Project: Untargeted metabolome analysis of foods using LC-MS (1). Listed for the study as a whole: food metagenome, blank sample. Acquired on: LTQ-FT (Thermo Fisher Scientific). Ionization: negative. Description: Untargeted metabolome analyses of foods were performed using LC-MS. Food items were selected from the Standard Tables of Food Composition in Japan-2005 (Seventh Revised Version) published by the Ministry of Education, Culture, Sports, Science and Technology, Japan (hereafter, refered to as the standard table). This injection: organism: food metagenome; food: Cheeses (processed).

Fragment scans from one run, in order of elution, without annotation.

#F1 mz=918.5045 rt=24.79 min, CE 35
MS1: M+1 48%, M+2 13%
m/z | Abundance
900.4870 | 1000
901.5215 | 368
803.5374 | 324
354.2886 | 162
469.3173 | 128
786.5850 | 110
878.2932 | 78
451.2675 | 65
576.3700 | 58
883.5640 | 49
742.6077 | 45
336.3290 | 42

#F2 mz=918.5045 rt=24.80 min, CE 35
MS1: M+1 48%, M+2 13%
m/z | Abundance
900.5624 | 1000
901.5356 | 803
803.6604 | 265
902.5667 | 175
354.3175 | 174
469.3298 | 142
804.5676 | 138
786.5358 | 112
451.3906 | 72
742.5363 | 52
883.5567 | 51
878.6841 | 51
787.4963 | 42

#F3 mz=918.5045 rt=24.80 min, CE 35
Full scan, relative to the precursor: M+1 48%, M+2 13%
m/z | Abundance
902.5342 | 1000
901.5060 | 999
804.5980 | 273
903.5887 | 237
805.5671 | 158
354.2486 | 129
787.4252 | 101
470.2902 | 84
803.8321 | 80
355.3190 | 77
469.3137 | 61
788.6106 | 57
884.6077 | 47
452.2484 | 44

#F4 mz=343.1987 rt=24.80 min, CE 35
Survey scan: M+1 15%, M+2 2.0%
m/z | Abundance
228.1523 | 1000
325.1628 | 445
130.9814 | 180
113.8787 | 105

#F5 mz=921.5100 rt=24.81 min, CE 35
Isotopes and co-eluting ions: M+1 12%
m/z | Abundance
902.5053 | 1000
903.5405 | 926
805.5936 | 217
904.6161 | 187
788.5481 | 143
806.5107 | 128
804.8237 | 83
354.3101 | 82
355.2881 | 74
470.3181 | 63
471.3859 | 52
469.3584 | 46
885.5282 | 45

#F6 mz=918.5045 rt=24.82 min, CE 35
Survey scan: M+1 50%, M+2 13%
m/z | Abundance
901.5364 | 1000
902.5526 | 690
804.6124 | 220
903.5379 | 109
787.5881 | 87
805.5569 | 84
354.3144 | 80
355.3814 | 67
470.3529 | 65
469.3846 | 61
803.8719 | 53
884.5836 | 48

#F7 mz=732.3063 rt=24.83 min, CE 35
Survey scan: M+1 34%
m/z | Abundance
714.4188 | 1000
467.2830 | 93
369.2391 | 64
696.2838 | 54

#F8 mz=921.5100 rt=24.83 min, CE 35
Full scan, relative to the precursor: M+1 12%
m/z | Abundance
902.5991 | 1000
903.5358 | 700
805.6433 | 235
904.5225 | 120
788.5563 | 88
901.9988 | 86
806.6118 | 75
804.7575 | 72
355.3298 | 67
354.3369 | 64
470.3403 | 61
885.5258 | 53
471.4277 | 47
787.6321 | 41

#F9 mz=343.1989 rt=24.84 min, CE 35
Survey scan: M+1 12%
m/z | Abundance
228.2074 | 1000
325.2282 | 424
131.0176 | 144
114.0046 | 88

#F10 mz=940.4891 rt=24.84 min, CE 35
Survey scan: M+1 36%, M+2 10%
m/z | Abundance
825.5850 | 1000
922.5792 | 924
491.3662 | 586
807.4934 | 477
473.3527 | 275
598.3843 | 145
803.5645 | 108
376.3058 | 95
896.6377 | 69
709.5433 | 67
331.2263 | 59
694.4621 | 49

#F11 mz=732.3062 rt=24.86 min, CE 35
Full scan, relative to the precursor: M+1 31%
m/z | Abundance
714.3461 | 1000
467.2945 | 96
369.2836 | 51
696.3976 | 48

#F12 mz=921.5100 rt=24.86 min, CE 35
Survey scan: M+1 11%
m/z | Abundance
902.5833 | 1000
903.5300 | 992
904.5525 | 250
805.5616 | 239
806.5478 | 157
788.5482 | 101
804.5916 | 81
354.3073 | 76
355.3828 | 69
471.3978 | 58
470.3658 | 57
356.4158 | 55
452.3134 | 53
885.4863 | 44
787.5713 | 43
789.5255 | 42

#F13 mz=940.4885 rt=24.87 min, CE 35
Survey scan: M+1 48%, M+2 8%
m/z | Abundance
825.6119 | 1000
922.5483 | 883
491.3557 | 551
807.5496 | 549
473.3876 | 238
598.4034 | 196
803.5885 | 109
376.2611 | 79
694.6186 | 75
331.3170 | 73
709.5229 | 56
896.5159 | 45
619.4236 | 40

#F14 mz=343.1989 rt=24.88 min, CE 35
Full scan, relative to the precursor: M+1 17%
m/z | Abundance
228.2244 | 1000
325.2769 | 424
131.0381 | 148
113.9976 | 87

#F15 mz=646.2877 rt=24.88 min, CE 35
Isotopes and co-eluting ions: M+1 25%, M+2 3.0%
m/z | Abundance
602.3294 | 1000
558.3696 | 206

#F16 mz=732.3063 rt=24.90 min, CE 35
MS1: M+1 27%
m/z | Abundance
714.3691 | 1000
467.3016 | 81
696.4214 | 64
369.2723 | 61

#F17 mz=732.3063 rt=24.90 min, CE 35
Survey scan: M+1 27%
m/z | Abundance
714.3603 | 1000
715.3676 | 315
467.2708 | 86
369.2458 | 50
696.3868 | 45

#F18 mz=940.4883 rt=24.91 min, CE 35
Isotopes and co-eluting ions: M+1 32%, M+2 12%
m/z | Abundance
825.5184 | 1000
922.5546 | 836
491.3010 | 515
807.4914 | 487
598.3831 | 164
473.3523 | 142
803.5173 | 121
376.2863 | 83
331.1877 | 69
709.5249 | 55
619.4296 | 53
354.2543 | 44
694.3981 | 41

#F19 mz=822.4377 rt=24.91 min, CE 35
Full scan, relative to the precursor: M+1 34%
m/z | Abundance
804.4407 | 1000
700.4919 | 96

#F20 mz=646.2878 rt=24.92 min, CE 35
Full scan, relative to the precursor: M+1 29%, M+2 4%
m/z | Abundance
602.3099 | 1000
558.2612 | 218
601.6850 | 96

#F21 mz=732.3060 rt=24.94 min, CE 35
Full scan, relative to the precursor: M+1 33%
m/z | Abundance
714.3846 | 1000
715.3259 | 295
467.2686 | 86
696.2876 | 46
369.2535 | 43

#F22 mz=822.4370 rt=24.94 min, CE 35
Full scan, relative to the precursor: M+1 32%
m/z | Abundance
804.4373 | 1000
700.5035 | 89

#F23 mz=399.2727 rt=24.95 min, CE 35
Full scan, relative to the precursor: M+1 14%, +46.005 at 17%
m/z | Abundance
357.3305 | 1000
173.1451 | 271
339.2917 | 260
130.9936 | 127
382.3977 | 118
355.3484 | 63

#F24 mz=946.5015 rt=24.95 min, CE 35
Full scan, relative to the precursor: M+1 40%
m/z | Abundance
916.6260 | 1000
928.4606 | 140
755.4078 | 47

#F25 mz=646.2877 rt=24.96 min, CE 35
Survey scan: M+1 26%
m/z | Abundance
602.2703 | 1000
558.2923 | 195

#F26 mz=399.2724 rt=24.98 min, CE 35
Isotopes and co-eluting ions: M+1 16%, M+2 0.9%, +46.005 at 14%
m/z | Abundance
357.4137 | 1000
173.0290 | 263
339.3366 | 225
382.4112 | 121
131.0411 | 116
225.1930 | 46
313.3916 | 42

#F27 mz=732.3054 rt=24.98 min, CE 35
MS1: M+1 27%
m/z | Abundance
714.3786 | 1000
715.3416 | 281
467.2480 | 80
369.2986 | 57
696.3193 | 50

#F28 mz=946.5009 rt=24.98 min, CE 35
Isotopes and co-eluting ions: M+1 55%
m/z | Abundance
916.5396 | 1000
928.5073 | 163
755.5690 | 48

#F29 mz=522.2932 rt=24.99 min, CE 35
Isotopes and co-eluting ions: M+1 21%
m/z | Abundance
478.3227 | 1000
421.4303 | 136
403.4437 | 66

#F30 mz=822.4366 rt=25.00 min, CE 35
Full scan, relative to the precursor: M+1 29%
m/z | Abundance
804.4080 | 1000
700.4236 | 102

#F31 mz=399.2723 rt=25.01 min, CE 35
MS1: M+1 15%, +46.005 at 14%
m/z | Abundance
357.3250 | 1000
173.0391 | 276
339.4203 | 203
382.2720 | 109
130.9678 | 101
355.4138 | 57

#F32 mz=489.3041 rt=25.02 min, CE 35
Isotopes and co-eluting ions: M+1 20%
m/z | Abundance
399.4318 | 1000
453.2924 | 699
309.1160 | 625
471.1880 | 575
342.0947 | 464
308.3639 | 357
445.3405 | 302
421.3224 | 270
356.1199 | 256
187.1451 | 233
185.9746 | 156
427.3348 | 151
451.5533 | 144
224.2395 | 141
291.3289 | 136
374.3043 | 129
360.2311 | 95
472.1942 | 83
198.9173 | 65
398.2937 | 61
213.9718 | 61
469.2818 | 44
257.0866 | 43

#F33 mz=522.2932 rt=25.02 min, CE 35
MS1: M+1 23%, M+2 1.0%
m/z | Abundance
478.3748 | 1000
421.4085 | 106
403.4274 | 78

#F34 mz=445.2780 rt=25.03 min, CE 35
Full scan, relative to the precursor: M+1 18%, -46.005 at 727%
m/z | Abundance
399.0847 | 1000
427.3061 | 656
428.3373 | 523
401.2828 | 250
279.9613 | 165
298.2380 | 125
415.3603 | 79
340.2594 | 78
330.9875 | 75
242.1157 | 66
128.1060 | 61
245.1916 | 54
435.7053 | 49
286.2976 | 48
282.0479 | 45
197.0593 | 41
366.3727 | 41
382.4124 | 40

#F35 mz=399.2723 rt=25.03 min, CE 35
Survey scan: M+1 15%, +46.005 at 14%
m/z | Abundance
357.2931 | 1000
358.3060 | 513
173.0429 | 397
339.2554 | 246
131.0241 | 174
382.3222 | 135
340.4122 | 123
383.3672 | 78
285.1988 | 66
174.1208 | 61
355.3981 | 48
225.2373 | 43

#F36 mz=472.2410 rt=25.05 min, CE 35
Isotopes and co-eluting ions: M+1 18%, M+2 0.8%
m/z | Abundance
454.2968 | 1000
357.3101 | 379
339.3022 | 271
455.2296 | 113
340.3683 | 71
436.3317 | 59

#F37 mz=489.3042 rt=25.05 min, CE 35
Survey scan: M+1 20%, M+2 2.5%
m/z | Abundance
399.3575 | 1000
471.2745 | 332
309.1047 | 292
308.0365 | 201
427.3995 | 106
445.3175 | 89
360.4008 | 80
298.2594 | 74
291.1687 | 60
431.8029 | 58
224.1682 | 57
453.2787 | 55
272.1684 | 54
241.2314 | 52
444.4234 | 42
186.1308 | 41

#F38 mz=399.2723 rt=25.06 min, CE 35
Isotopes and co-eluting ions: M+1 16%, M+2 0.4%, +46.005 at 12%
m/z | Abundance
357.3423 | 1000
173.0947 | 321
358.2876 | 266
339.3632 | 225
131.0328 | 138
382.3233 | 116
313.3890 | 47

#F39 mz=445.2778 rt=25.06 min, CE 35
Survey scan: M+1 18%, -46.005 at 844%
m/z | Abundance
399.1494 | 1000
427.3148 | 865
428.1631 | 722
414.3255 | 186
330.3759 | 185
280.0431 | 156
256.2454 | 155
278.0111 | 114
409.1284 | 113
353.2010 | 95
194.2293 | 92
209.0235 | 90
279.2035 | 89
202.0615 | 85
203.2308 | 84
238.9408 | 73
347.9098 | 70
257.0875 | 64
285.3058 | 62
355.1255 | 61
356.8387 | 61
367.1626 | 58
415.3844 | 50
314.0627 | 50
363.2458 | 48
402.2350 | 46
238.1342 | 44
401.4629 | 40

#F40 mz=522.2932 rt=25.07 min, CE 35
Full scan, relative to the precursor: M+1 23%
m/z | Abundance
478.3508 | 1000
421.4109 | 121
403.4402 | 66

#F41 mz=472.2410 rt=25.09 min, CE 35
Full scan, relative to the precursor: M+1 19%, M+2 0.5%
m/z | Abundance
454.3062 | 1000
357.2789 | 402
339.2820 | 273
455.2043 | 133
340.3553 | 73
436.3143 | 58

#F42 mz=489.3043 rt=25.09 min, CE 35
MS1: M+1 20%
m/z | Abundance
399.4488 | 1000
309.1929 | 586
453.3863 | 251
471.3537 | 233
308.1926 | 158
357.2752 | 117
427.3488 | 100
388.2296 | 85
186.9891 | 82
228.1185 | 74
271.1122 | 64
356.2617 | 61
445.3537 | 55
472.3001 | 43

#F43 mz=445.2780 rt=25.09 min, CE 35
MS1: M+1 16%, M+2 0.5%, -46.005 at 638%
m/z | Abundance
427.3406 | 1000
399.2171 | 845
428.1806 | 525
436.0414 | 263
239.0877 | 253
279.1335 | 227
426.3182 | 223
400.0932 | 184
352.2650 | 169
401.2758 | 163
226.0830 | 157
382.9942 | 157
355.3101 | 143
280.0154 | 137
409.2644 | 134
203.1523 | 120
414.4280 | 104
365.3827 | 102
227.0356 | 93
339.2886 | 86
316.1770 | 74
238.1612 | 73
223.1602 | 72
353.4111 | 64
267.0935 | 60
385.1505 | 50
343.0295 | 47

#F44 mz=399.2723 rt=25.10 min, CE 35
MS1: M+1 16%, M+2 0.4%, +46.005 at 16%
m/z | Abundance
357.2957 | 1000
358.3087 | 461
173.0701 | 368
339.3756 | 230
131.0622 | 149
382.2967 | 122
340.3489 | 117
383.4138 | 66
355.3598 | 60
285.2914 | 54
174.1673 | 51
225.1667 | 46

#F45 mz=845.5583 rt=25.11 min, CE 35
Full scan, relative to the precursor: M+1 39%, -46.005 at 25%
m/z | Abundance
801.4108 | 1000
813.9618 | 869
827.2130 | 558
814.5767 | 478
672.5624 | 304
783.6266 | 254
716.5477 | 241
757.2785 | 224
555.0119 | 184
679.0709 | 182
575.4501 | 177
739.3455 | 165
722.0186 | 159
726.4788 | 150
723.5393 | 144
523.2377 | 130
742.5997 | 105
596.6418 | 104
535.3564 | 99
445.1581 | 98
474.3813 | 89
747.6798 | 83
499.4187 | 79
691.1520 | 79
806.1322 | 75
701.6270 | 75
621.1880 | 67
636.3264 | 63

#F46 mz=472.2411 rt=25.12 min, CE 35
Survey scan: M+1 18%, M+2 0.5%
m/z | Abundance
454.2935 | 1000
357.2915 | 369
339.2968 | 299
455.2010 | 124
340.3680 | 69
436.2581 | 59

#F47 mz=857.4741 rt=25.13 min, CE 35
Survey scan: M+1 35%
m/z | Abundance
597.4512 | 1000
839.5370 | 820
821.4660 | 291
482.4128 | 151
711.5442 | 108
579.3897 | 106
840.4520 | 106
354.2837 | 81
500.3162 | 61
600.4775 | 47

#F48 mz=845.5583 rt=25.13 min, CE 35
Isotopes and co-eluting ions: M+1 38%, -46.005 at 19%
m/z | Abundance
814.0770 | 1000
801.4359 | 926
827.4341 | 770
747.5318 | 655
814.7430 | 463
757.3536 | 297
603.4997 | 279
618.5629 | 269
809.3648 | 266
471.3503 | 245
581.3654 | 179
712.9948 | 172
647.3699 | 166
735.9329 | 166
783.5350 | 161
828.3962 | 155
793.9885 | 154
439.3140 | 150
550.2520 | 143
600.3138 | 114
420.3958 | 113
444.1321 | 111
515.2415 | 106
723.5107 | 104
613.9377 | 95
672.5674 | 85
567.1960 | 85
445.0067 | 83

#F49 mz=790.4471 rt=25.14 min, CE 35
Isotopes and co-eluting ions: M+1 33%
m/z | Abundance
772.4213 | 1000
531.3289 | 843
386.2968 | 130
644.4013 | 111
257.1976 | 93
513.3923 | 90
403.3566 | 65
600.4786 | 54

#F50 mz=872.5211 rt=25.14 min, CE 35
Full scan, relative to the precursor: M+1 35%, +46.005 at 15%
m/z | Abundance
472.3193 | 1000
854.0836 | 88
828.5538 | 46
454.4863 | 42
339.4171 | 41

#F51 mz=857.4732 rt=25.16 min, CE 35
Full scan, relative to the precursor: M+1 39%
m/z | Abundance
597.4212 | 1000
839.5187 | 717
821.5051 | 242
840.5298 | 135
482.4094 | 120
711.5325 | 115
579.4280 | 99
354.3341 | 87
500.3770 | 77
451.2135 | 55
726.3817 | 47
